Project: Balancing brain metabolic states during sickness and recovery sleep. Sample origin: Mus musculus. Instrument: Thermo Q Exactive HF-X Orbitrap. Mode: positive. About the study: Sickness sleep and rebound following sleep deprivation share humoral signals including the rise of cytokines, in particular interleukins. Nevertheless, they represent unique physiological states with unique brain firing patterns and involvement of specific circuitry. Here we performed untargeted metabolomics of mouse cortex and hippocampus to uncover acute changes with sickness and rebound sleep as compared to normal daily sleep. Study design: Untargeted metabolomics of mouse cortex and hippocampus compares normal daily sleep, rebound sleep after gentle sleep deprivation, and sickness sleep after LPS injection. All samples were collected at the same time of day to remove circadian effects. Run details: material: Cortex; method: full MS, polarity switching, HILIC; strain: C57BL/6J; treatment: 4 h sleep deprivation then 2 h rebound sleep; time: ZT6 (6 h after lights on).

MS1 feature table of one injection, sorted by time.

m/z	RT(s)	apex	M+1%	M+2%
247.1803	1160	1.3e6	14	-
233.1899	1160	1.2e6	15	-
572.4880	1160	1.0e6	38	8
276.9302	1160	6.0e5	-	-
282.2788	1160	3.4e5	-	-
256.2632	1160	2.8e5	-	-
198.1853	1160	2.5e5	-	-
647.4582	1161	1.5e6	48	10
191.0855	1161	5.7e5	-	-
250.1800	1161	5.6e5	14	-
200.2008	1161	3.8e5	-	-
310.3101	1161	3.8e5	26	-
284.2946	1161	3.2e5	-	-
172.1695	1161	3.2e5	-	-
222.1852	1161	3.0e5	-	-
219.0473	1162	4.2e5	-	-
249.1960	1162	4.1e5	-	-
236.0738	1162	3.6e5	-	-
186.1853	1162	2.7e5	-	-
144.9822	1164	2.5e6	-	-
250.9876	1164	1.1e6	-	-
146.9803	1164	1.0e6	-	-
122.0964	1164	5.3e5	-	-
268.0141	1164	3.4e5	-	-
311.1638	1164	2.8e5	-	-
339.2890	1164	2.6e5	-	-
193.0972	1166	2.5e5	-	-
195.1128	1168	5.1e5	-	-
128.1070	1169	5.3e6	-	-
88.0757	1173	6.1e6	-	-
239.1388	1177	2.8e6	-	-
104.0706	1177	2.3e6	-	-
101.0709	1178	2.6e5	-	-
194.0845	1180	2.3e6	-	-
202.1801	1185	4.7e5	14	-
124.0870	1192	3.5e6	-	-
902.8162	1195	1.1e6	70	25
876.8007	1195	3.4e5	73	-
85.0760	1199	5.9e5	-	-
98.0713	1199	5.5e5	-	-
112.0869	1199	3.8e5	-	-
110.0713	1199	2.4e5	-	-
124.0968	1204	1.9e6	-	-
217.1070	1206	2.1e6	-	-
128.1070	1207	5.1e6	-	-
124.0870	1207	4.6e6	-	-
239.1388	1207	2.8e6	-	-
85.0760	1207	1.2e6	-	-
101.0709	1207	3.5e5	-	-
98.0712	1207	3.2e5	-	-
124.0870	1215	4.5e6	-	-
239.1388	1216	3.0e6	-	-
217.1070	1219	2.2e6	-	-
124.0869	1226	5.2e6	-	-
88.0757	1242	5.9e6	-	-
176.0553	1243	1.1e6	-	-
98.0713	1248	7.3e5	-	-
112.0869	1248	4.3e5	-	-
85.0760	1248	4.2e5	-	-
88.0757	1249	6.2e6	-	-
88.0757	1251	6.0e6	-	-
239.1388	1258	4.0e6	-	-
88.0757	1260	6.0e6	-	-
194.0845	1267	1.4e6	-	-
239.1388	1269	4.3e6	-	-
85.0760	1274	8.3e5	-	-
98.0713	1275	8.3e5	-	-
194.0846	1278	1.6e6	-	-
124.0969	1288	1.7e6	-	-
194.0845	1288	1.5e6	-	-
194.0845	1295	1.6e6	-	-
98.0712	1296	9.9e5	-	-
110.0712	1296	7.2e5	-	-
112.0869	1296	6.0e5	-	-
122.0712	1296	5.2e5	-	-
103.0866	1296	3.6e5	-	-
97.0760	1296	3.6e5	-	-
119.0815	1296	3.3e5	-	-
126.1025	1296	3.3e5	-	-
137.0822	1296	2.6e5	-	-
85.0760	1299	1.2e6	-	-
239.1388	1303	4.7e6	-	-
104.0706	1313	2.5e6	-	-
194.0845	1315	1.8e6	-	-
194.0845	1319	1.8e6	-	-
114.0662	1323	1.8e6	-	-
98.0713	1325	2.6e6	-	-
101.0709	1325	1.8e6	-	-
140.0819	1325	1.7e6	-	-
113.0709	1325	1.4e6	-	-
84.0556	1325	1.2e6	-	-
73.0760	1325	1.1e6	-	-
112.0869	1325	1.0e6	-	-
110.0713	1325	7.3e5	-	-
152.0819	1325	7.1e5	-	-
122.0713	1325	7.0e5	-	-
97.0761	1325	6.7e5	-	-
136.0870	1325	5.4e5	-	-
126.0662	1325	5.3e5	-	-
138.0662	1325	5.1e5	-	-
87.0553	1325	4.9e5	-	-
167.0928	1325	4.8e5	-	-
127.0866	1325	4.6e5	-	-
95.0604	1325	4.6e5	-	-
125.0822	1325	4.0e5	-	-
163.0979	1325	3.9e5	-	-
117.0658	1325	3.7e5	-	-
85.0760	1325	3.3e5	-	-
102.0662	1325	3.0e5	-	-
115.0866	1325	2.8e5	-	-
130.0975	1325	2.7e5	-	-
206.1031	1325	2.5e5	-	-
129.0658	1325	2.5e5	-	-
124.0968	1333	1.7e6	-	-
194.0845	1334	2.0e6	-	-
194.0845	1341	2.0e6	-	-
194.0845	1344	2.1e6	-	-
85.0760	1345	2.1e6	-	-
112.0869	1345	6.0e5	-	-
103.0866	1345	5.6e5	-	-
98.0713	1349	9.3e5	-	-
239.1388	1351	5.0e6	-	-
85.0760	1356	9.8e5	-	-
194.0846	1358	2.3e6	-	-
137.0823	1358	2.5e5	-	-
217.1070	1365	2.5e6	-	-
98.0713	1368	2.9e6	-	-
140.0819	1368	1.6e6	-	-
137.0822	1368	1.4e6	-	-
110.0713	1368	1.4e6	-	-
113.0709	1368	1.3e6	-	-
112.0869	1368	1.2e6	-	-
122.0713	1368	1.1e6	-	-
97.0761	1368	7.4e5	-	-
179.0928	1368	7.3e5	-	-
138.0662	1368	6.6e5	-	-
152.0819	1368	6.5e5	-	-
126.0662	1368	6.1e5	-	-
123.0665	1368	5.9e5	-	-
125.0822	1368	5.5e5	-	-
95.0604	1368	4.8e5	-	-
111.0553	1368	3.9e5	-	-
128.0819	1368	3.8e5	-	-
127.0867	1368	3.7e5	-	-
209.1034	1368	3.5e5	-	-
117.0658	1368	3.3e5	-	-
176.0929	1368	3.3e5	-	-
206.1032	1368	3.0e5	-	-
150.0662	1368	2.7e5	-	-
109.0761	1368	2.7e5	-	-
100.0505	1368	2.7e5	-	-
148.0869	1368	2.5e5	-	-
87.0553	1369	2.4e5	-	-
85.0760	1371	1.7e6	-	-
85.0760	1375	3.0e6	-	-
83.0604	1375	1.4e6	-	-
98.0713	1375	1.3e6	-	-
110.0713	1375	8.5e5	-	-
112.0869	1375	8.1e5	-	-
84.0556	1375	4.9e5	-	-
97.0760	1375	4.3e5	-	-
122.0713	1375	4.0e5	-	-
111.0917	1375	2.9e5	-	-
101.0346	1375	2.4e5	-	-
140.0819	1376	5.2e5	-	-
104.0706	1383	3.3e6	-	-
85.0760	1383	1.9e6	-	-
98.0713	1383	1.2e6	-	-
112.0869	1383	7.0e5	-	-
110.0713	1383	4.8e5	-	-
97.0760	1383	3.2e5	-	-
122.0713	1383	3.2e5	-	-
239.1389	1392	4.8e6	-	-
194.0846	1395	2.7e6	-	-
135.1015	1398	3.0e6	-	-
239.1388	1401	5.1e6	-	-
98.0713	1404	1.2e6	-	-
85.0760	1404	7.8e5	-	-
112.0869	1404	5.6e5	-	-
110.0713	1404	4.9e5	-	-
122.0712	1404	3.9e5	-	-
97.0760	1404	3.2e5	-	-
103.0866	1404	3.0e5	-	-
194.0845	1407	3.0e6	-	-
239.1389	1412	4.8e6	-	-
125.0709	1413	3.6e6	-	-
132.1019	1413	1.3e6	-	-
104.1070	1414	6.2e5	-	-
194.0846	1421	3.2e6	-	-
135.1015	1421	3.2e6	-	-
85.0760	1422	2.5e6	-	-
98.0713	1422	7.8e5	-	-
110.0713	1422	4.7e5	-	-
76.0393	1422	2.7e5	-	-
194.0845	1426	3.3e6	-	-
114.0662	1426	1.4e6	4	-
130.1590	1427	2.0e6	-	-
194.0845	1444	3.5e6	-	-
125.0709	1450	3.8e6	-	-
194.0845	1450	3.6e6	-	-
